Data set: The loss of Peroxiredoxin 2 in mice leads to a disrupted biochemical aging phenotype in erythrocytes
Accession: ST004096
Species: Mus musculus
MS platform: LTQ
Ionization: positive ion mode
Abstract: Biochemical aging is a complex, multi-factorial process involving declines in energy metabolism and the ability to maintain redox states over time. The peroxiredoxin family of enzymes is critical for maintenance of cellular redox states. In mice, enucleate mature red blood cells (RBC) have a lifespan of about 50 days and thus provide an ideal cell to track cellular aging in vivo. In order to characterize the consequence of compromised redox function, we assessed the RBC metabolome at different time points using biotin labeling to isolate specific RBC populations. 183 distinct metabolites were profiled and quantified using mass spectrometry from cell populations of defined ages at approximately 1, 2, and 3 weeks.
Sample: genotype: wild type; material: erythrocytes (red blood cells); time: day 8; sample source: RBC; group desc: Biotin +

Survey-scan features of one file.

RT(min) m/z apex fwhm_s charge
2.69 358.1 9.1e4 2 1
2.73 259.9 8.4e4 3 -
2.74 400.7 9.7e5 2 1
2.74 593.6 1.3e5 2 1
2.74 200.0 5.4e7 2 1
2.74 202.0 1.6e7 2 1
2.74 398.7 1.2e6 2 1
2.74 398.1 2.1e5 2 -
2.95 244.0 1.0e7 2 1
2.95 246.0 9.4e6 2 1
2.95 488.6 3.2e5 2 1
2.95 486.6 1.6e5 2 -
2.95 490.6 1.3e5 2 1
2.99 197.1 2.3e5 2 -
2.99 195.9 2.4e5 4 -
3.11 299.1 6.9e5 2 1
3.17 234.0 4.4e6 2 1
3.17 239.1 4.5e5 2 1
3.17 454.9 3.1e5 1 1
3.17 449.5 1.9e5 1 1
3.18 217.1 1.2e6 2 1
3.19 139.1 1.6e5 3 1
3.24 442.0 1.1e5 2 1
3.26 327.1 3.9e5 2 1
3.39 102.2 5.5e5 168 -
3.40 151.1 1.8e6 2 1
3.40 173.0 1.5e5 4 -
3.41 150.2 2.1e5 3 -
3.47 195.1 1.1e5 46 -
3.54 166.1 1.0e5 3 -
3.55 204.1 4.8e5 3 1
3.55 383.9 8.7e4 3 -
3.55 199.0 5.1e6 2 1
3.55 182.1 2.1e6 2 1
3.55 377.5 7.2e5 1 -
3.55 378.6 3.7e5 2 1
3.55 376.5 1.9e5 2 -
3.55 382.9 1.7e5 2 -
3.55 361.7 1.5e5 2 1
3.55 595.0 8.9e4 2 1
3.56 198.0 1.8e7 2 -
3.56 181.1 7.4e6 2 -
3.56 203.0 1.6e6 2 -
3.56 180.2 1.1e6 2 -
3.56 360.7 3.1e5 2 -
3.56 239.9 1.3e5 2 -
3.56 579.0 1.1e5 2 -
3.56 359.9 1.0e5 3 -
3.56 315.0 8.8e4 2 -
3.57 135.1 8.7e5 4 -
3.57 136.2 2.1e5 4 1
3.57 445.9 1.3e5 3 -
3.57 202.1 1.8e5 2 -
3.57 445.1 1.1e5 4 -
3.57 179.1 8.9e4 3 -
3.64 173.0 1.6e5 18 -
3.77 315.9 1.3e5 2 1
3.79 150.1 1.6e6 3 -
3.79 151.1 5.8e5 7 -
3.79 166.9 2.5e5 2 -
3.79 172.2 1.1e5 2 -
3.80 149.1 1.3e5 6 -
3.82 378.0 1.6e5 2 1
3.82 377.0 1.2e5 2 -
3.84 124.1 8.9e4 39 -
3.91 361.2 1.3e5 2 1
3.93 206.1 1.2e5 2 -
3.95 318.9 2.9e5 2 -
3.95 288.2 2.4e5 2 1
3.95 319.9 1.6e5 2 -
3.95 302.1 9.8e4 2 -
3.95 301.1 9.8e4 2 -
3.96 324.2 1.2e5 2 -
4.09 127.2 1.3e5 2 1
4.18 211.9 1.7e6 2 1
4.18 195.2 3.3e5 3 -
4.18 195.9 1.8e5 65 -
4.18 253.9 1.5e5 2 -
4.18 217.1 1.3e5 3 -
4.23 278.2 1.1e7 2 1
4.24 590.9 8.2e4 2 -
4.58 226.0 9.0e5 2 -
4.58 227.0 2.6e5 2 1
4.58 225.3 2.0e5 3 -
4.58 209.1 1.5e5 2 -
4.58 268.0 1.2e5 2 -
4.58 231.1 1.0e5 2 -
4.59 390.0 1.4e5 2 -
4.59 389.1 1.0e5 2 -
4.60 316.2 8.4e4 3 1
4.62 331.0 6.0e5 2 -
4.62 331.9 3.3e5 2 1
4.62 314.2 3.0e5 2 -
4.62 336.2 1.4e5 2 -
4.62 315.1 1.4e5 2 -
4.62 269.2 1.0e5 2 -
4.62 337.2 9.0e4 2 1
4.63 268.2 1.7e5 2 -
4.63 330.0 1.4e5 2 -
4.66 615.2 1.9e5 2 1
4.68 223.0 3.2e5 2 1
4.72 576.6 8.8e4 2 1
4.73 585.3 1.3e5 2 -
4.73 586.3 1.1e5 2 -
4.73 594.2 1.5e5 2 -
4.73 595.2 1.2e5 2 1
4.73 445.3 9.5e4 2 1
4.73 587.3 8.5e4 2 -
4.74 603.1 1.6e5 2 -
4.75 484.2 8.1e4 2 1
4.75 620.7 3.0e5 2 1
4.75 611.8 2.3e5 2 1
4.76 782.2 9.9e4 2 1
4.76 617.3 9.4e4 2 -
4.76 625.9 8.1e4 3 -
4.77 629.4 3.1e5 2 1
4.77 631.2 1.3e5 2 1
4.77 634.7 1.1e5 2 -
4.77 528.2 1.0e5 2 1
4.77 638.3 3.4e5 2 1
4.77 647.2 3.1e5 3 -
4.77 543.1 1.6e5 3 1
4.77 534.8 1.4e5 2 -
4.77 804.2 1.0e5 2 1
4.77 535.7 1.0e5 2 -
4.78 655.8 3.7e5 2 -
4.78 647.0 2.8e5 3 -
4.78 656.9 2.7e5 3 1
4.78 648.0 2.5e5 2 1
4.78 549.7 2.4e5 2 1
4.78 542.3 1.9e5 2 -
4.78 550.4 1.7e5 3 -
4.78 815.3 1.5e5 2 1
4.78 171.2 1.2e5 2 -
4.78 188.0 9.5e4 2 -
4.78 633.3 8.2e4 2 1
4.78 643.7 8.0e4 2 -
4.79 664.6 4.3e5 2 1
4.79 558.5 2.0e5 2 -
4.79 557.0 2.0e5 2 -
4.79 666.5 1.7e5 2 -
4.79 661.2 1.7e5 2 1
4.79 654.3 1.2e5 2 -
4.79 158.2 1.1e5 2 -
4.79 652.2 1.1e5 2 -
4.79 651.0 1.1e5 2 -
4.79 659.0 1.0e5 2 -
4.79 673.4 3.7e5 2 1
4.79 564.5 3.6e5 2 -
4.79 554.3 1.0e5 1 -
4.79 663.1 1.0e5 2 -
4.79 668.6 1.0e5 3 -
4.79 659.9 8.6e4 2 -
4.80 683.2 4.2e5 2 -
4.80 682.3 3.8e5 2 -
4.80 571.6 3.6e5 2 -
4.80 572.5 3.5e5 1 1
4.80 684.2 3.2e5 2 -
4.80 565.1 2.8e5 2 -
4.80 579.8 2.7e5 3 1
4.80 678.8 2.3e5 2 -
4.80 670.2 2.0e5 2 -
4.80 675.3 1.8e5 2 1
4.80 244.2 1.4e5 2 -
4.80 849.5 1.3e5 2 -
4.80 672.0 1.3e5 2 -
4.80 837.3 1.3e5 2 -
4.80 861.5 1.0e5 2 -
4.80 860.4 1.0e5 2 -
4.80 859.4 9.8e4 2 -
4.81 699.9 5.0e5 2 1
4.81 578.9 4.3e5 2 -
4.81 692.1 3.4e5 2 1
4.81 587.9 2.2e5 2 -
4.81 583.5 1.5e5 2 -
4.81 687.6 1.5e5 2 1
4.81 256.1 1.4e5 3 1
4.81 870.2 1.3e5 1 -
4.81 576.0 1.2e5 2 1
4.81 686.1 1.1e5 2 -
4.81 677.4 1.0e5 2 -
4.81 689.6 9.7e4 3 1
4.81 593.7 4.8e5 2 -
4.81 594.6 4.1e5 2 -
4.81 709.6 3.6e5 2 -
4.81 701.7 2.4e5 2 1
4.81 705.2 1.6e5 2 -
4.81 696.3 1.5e5 2 -
4.81 882.5 1.2e5 2 1
4.81 591.2 1.1e5 3 1
4.81 892.3 1.0e5 2 -
4.81 585.0 9.4e4 2 -
4.81 646.3 9.3e4 2 -
4.81 448.2 8.6e4 2 -
4.81 695.0 8.4e4 2 -
4.82 616.2 2.6e6 2 1
4.82 600.9 7.1e5 2 -
4.82 608.4 6.6e5 2 -
4.82 726.3 4.7e5 2 1
4.82 717.6 4.6e5 2 1
4.82 708.7 3.8e5 2 -
4.82 710.6 3.1e5 2 1
4.82 614.3 2.3e5 2 -
4.82 719.3 2.1e5 4 -
4.82 602.7 2.1e5 2 -
4.82 714.0 2.0e5 2 -
4.82 605.4 1.5e5 1 -
4.82 715.9 1.3e5 2 -
4.82 881.2 1.3e5 2 -
4.82 893.4 1.1e5 2 1
4.82 596.9 9.3e4 2 -
4.83 623.0 6.5e5 2 -
4.83 735.2 4.9e5 2 1
4.83 609.1 3.8e5 3 -
4.83 731.7 2.2e5 1 -
4.83 612.6 1.8e5 2 1
4.83 724.7 1.4e5 1 -
4.83 903.3 1.2e5 2 -
4.83 623.6 5.8e5 4 -
4.83 608.7 5.1e5 3 1
4.83 743.9 3.8e5 2 -
4.83 744.9 3.5e5 2 1
4.83 752.7 3.3e5 2 1
4.83 620.5 2.1e5 2 1
4.83 627.4 2.0e5 2 1
4.83 740.5 1.8e5 2 -
4.83 914.3 1.7e5 2 1
4.83 639.3 1.5e5 3 1
4.83 758.1 1.5e5 4 1
4.83 611.5 1.2e5 2 -
4.83 925.3 1.1e5 2 -
4.83 742.9 9.1e4 2 -
4.84 644.9 5.0e5 2 -
4.84 637.8 4.8e5 2 -
4.84 645.8 4.8e5 2 1
4.84 638.7 3.9e5 2 1
4.84 556.2 2.5e5 2 -
4.84 754.7 2.2e5 2 1
4.84 772.1 2.1e5 1 -
4.84 620.7 1.9e5 3 1
4.84 635.7 1.4e5 2 1
4.84 549.2 1.2e5 2 -
4.84 555.4 1.1e5 2 -
4.84 749.1 1.1e5 2 -
4.84 947.3 9.1e4 2 -
4.84 544.2 8.7e4 2 -
4.84 550.8 8.5e4 2 -
4.84 228.2 8.3e4 3 -
4.85 653.2 3.6e5 1 -
4.85 654.2 2.9e5 2 -
4.85 779.1 2.4e5 1 -
4.85 770.3 2.3e5 2 -
4.85 642.3 2.3e5 2 -
4.85 635.0 2.1e5 3 -
4.85 762.0 2.0e5 2 -
4.85 780.1 1.9e5 2 -
4.85 569.1 1.6e5 2 -
4.85 649.5 1.5e5 3 1
4.85 640.8 1.5e5 2 1
4.85 651.3 1.2e5 3 -
4.85 784.3 8.5e4 3 -
4.85 659.7 4.5e5 2 1
4.85 652.5 4.1e5 2 -
4.85 667.7 3.7e5 2 1
4.85 674.3 3.5e5 2 1
4.85 574.4 2.6e5 2 -
4.85 580.6 2.4e5 2 -
4.85 666.9 2.3e5 2 -
4.85 787.9 2.3e5 1 1
4.85 796.7 2.1e5 2 1
4.85 661.4 2.1e5 2 1
4.85 664.0 1.4e5 2 -
4.85 570.1 1.3e5 2 -
4.85 805.3 1.3e5 2 -
4.85 671.4 1.3e5 2 -
4.85 566.2 9.2e4 2 1
4.86 682.4 3.0e5 2 1
4.86 593.2 2.5e5 2 -
4.86 587.7 2.3e5 2 1
4.86 586.8 1.6e5 2 -
4.86 688.9 1.4e5 2 -
4.86 582.1 1.2e5 2 1
4.86 664.8 1.2e5 3 1
4.86 599.6 1.2e5 2 -
4.86 690.8 1.1e5 2 1
4.86 680.5 1.0e5 3 -
4.86 807.5 8.8e4 2 -
4.86 687.7 8.3e4 2 -
4.87 600.1 1.9e5 2 -
4.87 703.7 1.8e5 2 1
4.87 697.1 1.7e5 2 -
4.87 605.9 1.6e5 2 -
4.87 705.7 1.2e5 3 -
4.87 711.0 9.3e4 2 -
4.87 686.1 8.2e4 2 -
4.87 619.0 1.5e5 2 1
4.87 624.7 1.2e5 1 -
4.87 711.7 9.9e4 4 -
4.87 725.6 8.4e4 2 -
4.88 562.2 1.0e5 6 -
4.88 290.3 8.0e4 2 -
4.90 186.2 3.6e5 2 1
4.90 418.2 8.6e4 2 -
4.92 225.2 1.4e5 2 1
4.94 547.3 8.4e4 2 1
4.94 288.2 8.2e4 2 -
4.95 417.3 1.1e5 10 -
4.95 377.2 9.7e4 2 -
4.95 810.8 9.0e4 3 1
4.96 346.0 1.0e5 2 -
4.97 347.0 1.3e5 2 -
5.00 185.1 8.2e4 20 -
5.03 247.9 2.6e5 2 1
5.03 231.1 1.1e5 2 -
5.03 253.2 9.0e4 2 -
5.04 332.3 8.8e4 2 -
5.05 292.0 4.5e5 2 1
5.05 297.2 1.9e5 2 1
5.06 263.9 2.7e5 2 1
5.06 269.2 1.6e5 2 1
5.06 811.2 9.1e4 2 1
5.07 232.1 3.1e5 2 1
5.07 300.2 2.5e5 2 1
5.07 215.1 1.5e5 2 -
5.07 263.2 8.4e4 2 -
5.07 412.3 9.3e4 2 -
5.08 291.2 1.3e5 2 -
5.08 254.1 1.2e5 2 -
5.08 285.9 1.1e5 2 1
5.09 302.3 3.5e5 2 1
5.09 432.0 3.1e6 2 1
5.09 437.2 6.4e5 2 1
5.09 431.4 3.8e5 2 -
5.09 474.0 2.8e5 2 1
5.09 850.9 1.7e5 1 1
5.09 446.1 1.2e5 2 1
5.11 400.4 6.1e5 1 1
5.11 234.0 1.2e5 4 -
5.11 217.1 1.1e5 6 -
5.11 239.2 8.8e4 3 -
5.12 426.4 3.0e5 2 1
5.12 416.1 2.3e5 3 -
5.12 421.2 9.1e4 2 -
5.13 394.4 1.1e5 7 -
5.13 441.3 1.3e5 7 -
5.14 261.9 3.7e6 2 1
5.14 245.1 1.3e6 1 -
5.14 267.2 8.7e5 2 1
5.14 510.7 3.0e5 2 1
5.14 684.9 9.5e4 2 -
5.15 362.1 1.4e5 3 -
5.15 216.1 1.1e5 3 -
5.15 430.4 9.4e4 2 -
5.16 277.9 4.3e6 2 1
5.16 283.2 1.7e6 2 1
5.16 277.2 1.0e6 2 -
5.16 228.4 4.0e5 2 -
5.16 428.4 2.5e5 2 1
5.16 260.0 1.5e5 2 -
5.16 541.8 1.2e5 2 -
5.16 536.6 1.2e5 2 -
5.16 319.4 9.5e4 2 -
5.16 435.2 9.2e4 8 -
5.17 246.0 5.6e6 2 1
5.17 229.1 1.8e6 2 1
5.17 251.2 4.3e5 2 1
5.17 762.3 3.0e5 2 1
5.17 542.5 2.9e5 2 -
5.17 537.4 2.2e5 1 1
5.18 732.3 1.6e5 2 1
5.18 398.2 8.1e4 3 -
5.18 354.2 1.3e7 2 1
5.18 359.3 5.8e6 2 1
5.18 336.8 9.2e5 2 1
5.18 336.1 1.3e5 2 -
5.18 368.3 9.0e4 7 -
5.19 389.3 2.2e5 2 -
5.19 384.2 1.9e5 3 -
5.19 378.1 1.4e5 2 -
5.19 375.3 1.4e5 3 -
5.19 341.2 1.3e5 3 -
5.19 245.4 1.3e5 3 -
5.20 324.3 2.5e7 2 1
5.20 323.6 3.3e6 2 -
5.20 647.1 3.0e6 2 1
5.20 346.3 2.7e6 2 1
5.20 669.2 1.6e6 2 1
5.20 746.3 1.3e6 2 1
5.20 646.3 7.5e5 2 -
5.20 340.6 4.0e5 2 -
5.20 322.4 2.8e5 2 -
5.20 645.3 1.9e5 2 -
5.20 376.4 1.8e5 2 -
5.20 991.8 1.2e5 2 -
5.20 663.6 1.0e5 2 1
5.20 763.7 8.9e4 2 -
5.20 321.3 8.5e4 2 -
5.20 668.6 3.9e5 2 -
5.20 377.2 2.6e5 2 -
5.20 383.0 2.5e5 1 -
